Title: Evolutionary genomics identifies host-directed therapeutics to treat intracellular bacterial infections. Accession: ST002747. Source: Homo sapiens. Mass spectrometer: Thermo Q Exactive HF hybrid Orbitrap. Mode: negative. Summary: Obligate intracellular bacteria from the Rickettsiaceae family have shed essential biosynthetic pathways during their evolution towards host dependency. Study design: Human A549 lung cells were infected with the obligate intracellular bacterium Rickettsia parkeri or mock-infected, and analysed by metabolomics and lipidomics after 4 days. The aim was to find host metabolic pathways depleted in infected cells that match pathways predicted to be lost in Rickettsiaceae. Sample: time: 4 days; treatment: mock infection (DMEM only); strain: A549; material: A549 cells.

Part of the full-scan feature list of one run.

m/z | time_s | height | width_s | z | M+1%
437.2909 | 480 | 2.4e5 | 12 | - | -
966.7172 | 480 | 2.1e5 | 7 | - | -
842.5927 | 480 | 1.9e5 | 6 | - | -
882.7055 | 480 | 1.7e6 | 5 | 1 | 60
638.6107 | 480 | 6.1e5 | 5 | 1 | 44
788.6395 | 480 | 5.0e5 | 6 | 1 | 40
943.7130 | 480 | 4.1e5 | 7 | - | -
738.6271 | 480 | 2.9e5 | 5 | - | -
1476.2594 | 480 | 2.5e5 | 4 | - | -
941.8024 | 480 | 2.1e5 | 4 | - | -
1341.8872 | 480 | 2.1e5 | 4 | 1 | 88
662.6101 | 480 | 1.7e6 | 6 | - | -
770.3647 | 480 | 6.3e5 | 6 | - | -
770.6077 | 480 | 4.4e5 | 7 | 1 | 45
624.5952 | 480 | 4.3e5 | 4 | 1 | 45
836.6980 | 480 | 3.8e5 | 5 | 1 | 64
675.3908 | 480 | 3.7e5 | 30 | - | -
731.6283 | 480 | 2.8e5 | 4 | - | -
737.6503 | 480 | 2.6e5 | 4 | - | -
787.6326 | 480 | 2.6e5 | 13 | - | -
796.6255 | 480 | 2.6e5 | 7 | - | -
878.6984 | 480 | 2.5e5 | 4 | - | -
762.6173 | 480 | 2.5e5 | 7 | - | -
728.5402 | 480 | 2.3e5 | 3 | - | -
1354.2572 | 480 | 2.2e5 | 4 | - | -
782.3971 | 480 | 2.2e5 | 5 | - | -
801.6830 | 480 | 2.1e5 | 6 | - | -
760.6087 | 481 | 1.3e6 | 6 | - | -
693.5706 | 481 | 1.3e6 | 8 | 1 | 46
1085.7793 | 481 | 6.8e5 | 6 | 1 | 76
1448.2397 | 481 | 5.6e5 | 3 | 1 | 68
747.6265 | 481 | 3.8e5 | 6 | 1 | 66
774.6245 | 481 | 2.6e5 | 4 | - | -
801.6704 | 481 | 2.2e5 | 6 | - | -
851.6780 | 481 | 2.0e5 | 5 | - | -
1330.2154 | 481 | 2.0e5 | 4 | 1 | 119
713.5733 | 481 | 1.9e5 | 5 | - | -
879.7045 | 481 | 5.3e5 | 5 | - | -
834.6399 | 481 | 3.5e5 | 4 | - | -
871.6583 | 481 | 2.4e5 | 4 | - | -
944.7164 | 481 | 2.1e5 | 7 | - | -
283.2559 | 481 | 2.0e5 | 6 | - | -
882.4642 | 481 | 2.0e5 | 4 | - | -
959.7949 | 481 | 1.9e5 | 4 | - | -
690.5723 | 482 | 6.5e5 | 7 | 1 | 66
1474.2547 | 482 | 4.1e5 | 5 | 1 | 94
940.7995 | 482 | 3.7e5 | 6 | - | -
895.3748 | 482 | 3.1e5 | 7 | - | -
885.4368 | 482 | 3.1e5 | 4 | - | -
705.5608 | 482 | 3.0e5 | 12 | - | -
1111.7947 | 482 | 2.7e5 | 8 | 1 | 76
955.6755 | 482 | 2.4e5 | 3 | - | -
984.7443 | 482 | 2.2e5 | 4 | - | -
1518.3233 | 482 | 2.0e5 | 3 | - | -
778.6582 | 482 | 1.9e5 | 5 | - | -
658.5740 | 482 | 1.0e6 | 6 | 1 | 46
761.6118 | 482 | 7.1e5 | 6 | - | -
777.3949 | 482 | 6.4e5 | 4 | 1 | 37
786.6312 | 482 | 5.1e5 | 7 | - | -
957.7282 | 482 | 3.8e5 | 6 | 1 | 47
772.3640 | 482 | 2.7e5 | 6 | - | -
277.2172 | 482 | 2.1e5 | 6 | - | -
857.6445 | 482 | 2.0e5 | 3 | - | -
912.7688 | 482 | 1.9e5 | 6 | - | -
301.7958 | 483 | 6.3e5 | 4 | - | -
878.6573 | 483 | 3.6e5 | 5 | - | -
1034.7110 | 483 | 2.9e5 | 6 | 1 | 51
764.6425 | 483 | 2.7e5 | 7 | - | -
827.6820 | 483 | 2.1e5 | 4 | - | -
1498.2572 | 483 | 2.0e5 | 3 | 1 | 131
620.5990 | 483 | 1.6e6 | 5 | 1 | 39
301.7871 | 483 | 7.2e5 | 6 | - | -
674.6306 | 483 | 5.7e5 | 6 | - | -
734.5959 | 483 | 5.6e5 | 6 | 1 | 27
924.6749 | 483 | 5.3e5 | 5 | 1 | 56
733.5999 | 483 | 2.6e5 | 9 | - | -
771.3681 | 483 | 2.5e5 | 5 | - | -
745.6326 | 483 | 2.3e5 | 5 | - | -
391.2737 | 483 | 1.9e5 | 6 | - | -
775.6302 | 483 | 1.9e5 | 6 | - | -
696.6155 | 484 | 1.7e6 | 5 | 1 | 69
894.3718 | 484 | 5.3e5 | 7 | - | -
1020.6962 | 484 | 3.2e5 | 6 | - | -
894.7177 | 484 | 5.0e5 | 7 | 1 | 66
970.6686 | 484 | 3.3e5 | 7 | 1 | 75
673.6266 | 484 | 1.2e6 | 5 | - | -
704.6323 | 484 | 8.0e5 | 5 | 1 | 34
932.6388 | 484 | 4.4e5 | 5 | 1 | 50
712.6440 | 484 | 2.8e5 | 4 | - | -
722.4274 | 484 | 2.0e5 | 4 | - | -
716.6395 | 484 | 1.9e5 | 2 | - | -
640.5818 | 484 | 1.9e5 | 6 | - | -
544.4413 | 484 | 1.9e5 | 5 | - | -
675.6332 | 485 | 1.8e5 | 2 | - | -
664.6277 | 485 | 1.4e6 | 5 | 1 | 49
764.6038 | 485 | 2.6e5 | 5 | - | -
810.5958 | 485 | 2.0e5 | 4 | - | -
718.6372 | 486 | 1.4e6 | 6 | 1 | 55
714.6512 | 486 | 2.0e5 | 7 | - | -
708.6085 | 487 | 9.4e5 | 5 | - | -
956.7170 | 487 | 4.6e5 | 5 | - | -
985.7496 | 487 | 4.2e5 | 8 | 1 | 77
709.5369 | 487 | 1.8e5 | 7 | - | -
912.7092 | 487 | 1.0e6 | 7 | - | -
898.6931 | 487 | 6.1e5 | 7 | - | -
872.6777 | 487 | 5.8e5 | 5 | - | -
969.7298 | 487 | 5.7e5 | 4 | - | -
756.6640 | 487 | 5.0e5 | 5 | 1 | 37
868.6068 | 487 | 2.6e5 | 6 | - | -
833.6175 | 487 | 2.2e5 | 4 | - | -
924.7137 | 487 | 2.2e5 | 6 | 1 | 69
863.6155 | 487 | 1.7e5 | 4 | - | -
890.6958 | 488 | 4.0e5 | 5 | 1 | 85
813.6843 | 488 | 2.7e5 | 8 | - | -
672.6316 | 488 | 2.5e5 | 6 | - | -
964.6280 | 488 | 2.0e5 | 4 | - | -
970.7190 | 488 | 3.9e5 | 11 | 1 | 35
938.7265 | 488 | 2.4e5 | 4 | - | -
972.7012 | 488 | 1.8e5 | 4 | 1 | 44
942.7192 | 488 | 4.3e5 | 7 | - | -
710.5576 | 488 | 2.2e5 | 8 | - | -
854.6563 | 488 | 1.8e5 | 14 | - | -
806.5983 | 489 | 1.4e6 | 6 | 1 | 56
731.6551 | 489 | 8.4e5 | 5 | - | -
690.6238 | 489 | 5.1e5 | 3 | - | -
715.6239 | 489 | 2.8e5 | 3 | - | -
708.5297 | 489 | 2.3e5 | 12 | - | -
559.3479 | 489 | 2.1e5 | 16 | - | -
739.6220 | 489 | 9.0e5 | 7 | 1 | 51
882.6230 | 489 | 5.7e5 | 6 | 1 | 57
980.7373 | 489 | 2.7e5 | 7 | - | -
885.5963 | 489 | 1.9e5 | 6 | - | -
1011.7652 | 490 | 1.7e6 | 8 | 1 | 63
886.6976 | 490 | 1.6e6 | 11 | - | -
988.7738 | 491 | 1.8e5 | 7 | 1 | 67
840.6929 | 491 | 1.0e6 | 5 | 1 | 57
982.7171 | 491 | 5.5e5 | 5 | 1 | 64
865.6660 | 491 | 2.0e5 | 5 | - | -
876.6687 | 492 | 9.0e5 | 5 | 1 | 59
862.6928 | 492 | 7.8e5 | 6 | 1 | 72
809.6260 | 492 | 3.4e5 | 7 | - | -
903.6873 | 492 | 1.4e6 | 5 | 1 | 62
914.7250 | 492 | 9.7e5 | 8 | 1 | 61
887.7023 | 492 | 7.6e5 | 3 | - | -
968.7002 | 492 | 3.2e5 | 5 | - | -
918.7431 | 492 | 1.9e5 | 5 | - | -
848.6764 | 493 | 7.0e5 | 7 | 1 | 57
1223.8452 | 493 | 2.2e5 | 5 | - | -
808.6238 | 493 | 5.5e5 | 5 | - | -
926.7257 | 493 | 2.3e5 | 7 | - | -
971.7156 | 493 | 2.0e5 | 8 | - | -
940.7422 | 493 | 1.8e5 | 6 | 1 | 54
960.7445 | 493 | 7.1e5 | 5 | 1 | 70
917.7383 | 493 | 3.2e5 | 5 | - | -
956.6925 | 493 | 3.2e5 | 6 | 1 | 58
874.6916 | 494 | 1.6e6 | 7 | 1 | 80
1037.7809 | 494 | 1.4e6 | 9 | 1 | 72
708.6083 | 494 | 8.0e5 | 6 | - | -
1222.8411 | 494 | 3.3e5 | 6 | - | -
508.3500 | 494 | 6.1e5 | 35 | 1 | 38
684.6066 | 494 | 4.8e5 | 3 | - | -
709.6490 | 494 | 4.3e5 | 9 | - | -
719.5856 | 494 | 3.8e5 | 5 | - | -
1291.8719 | 494 | 1.8e5 | 7 | - | -
832.6141 | 495 | 3.5e5 | 6 | 1 | 68
715.6375 | 495 | 3.0e5 | 5 | 1 | 44
301.7926 | 495 | 2.6e5 | 1 | - | -
858.7037 | 495 | 3.5e5 | 6 | - | -
683.6394 | 495 | 2.7e5 | 6 | - | -
685.6135 | 496 | 1.5e6 | 5 | 1 | 50
733.6013 | 496 | 5.3e5 | 5 | 1 | 56
876.7004 | 496 | 4.2e5 | 4 | 1 | 25
759.6147 | 496 | 2.5e5 | 10 | - | -
736.5769 | 496 | 2.4e5 | 6 | 1 | 55
716.5854 | 496 | 2.4e5 | 5 | - | -
689.5738 | 496 | 2.2e5 | 5 | - | -
720.5875 | 496 | 2.1e5 | 6 | - | -
1339.8681 | 496 | 3.5e5 | 6 | 1 | 76
987.7629 | 496 | 2.0e5 | 7 | - | -
872.7235 | 497 | 6.7e5 | 5 | - | -
658.5926 | 497 | 4.2e5 | 5 | 1 | 39
668.6212 | 497 | 3.9e5 | 5 | 1 | 43
647.6183 | 497 | 2.8e5 | 5 | - | -
689.6215 | 497 | 8.9e5 | 6 | 1 | 42
760.6092 | 497 | 5.3e5 | 6 | 1 | 50
806.5984 | 497 | 1.0e6 | 5 | 1 | 59
739.6223 | 497 | 6.6e5 | 6 | 1 | 52
755.6513 | 497 | 5.4e5 | 7 | - | -
840.6502 | 497 | 5.2e5 | 6 | 1 | 54
1063.7963 | 497 | 4.6e5 | 10 | 1 | 74
866.6273 | 497 | 3.9e5 | 5 | 1 | 62
758.6082 | 497 | 2.0e5 | 5 | - | -
730.6413 | 498 | 1.1e6 | 10 | 1 | 43
684.5889 | 498 | 9.3e5 | 4 | - | -
646.6150 | 498 | 5.4e5 | 6 | - | -
980.7344 | 498 | 3.5e5 | 6 | 1 | 58
676.3930 | 498 | 2.4e5 | 14 | - | -
752.6770 | 498 | 1.9e5 | 6 | 1 | 51
696.6082 | 499 | 8.1e5 | 5 | - | -
736.6492 | 499 | 5.2e5 | 4 | - | -
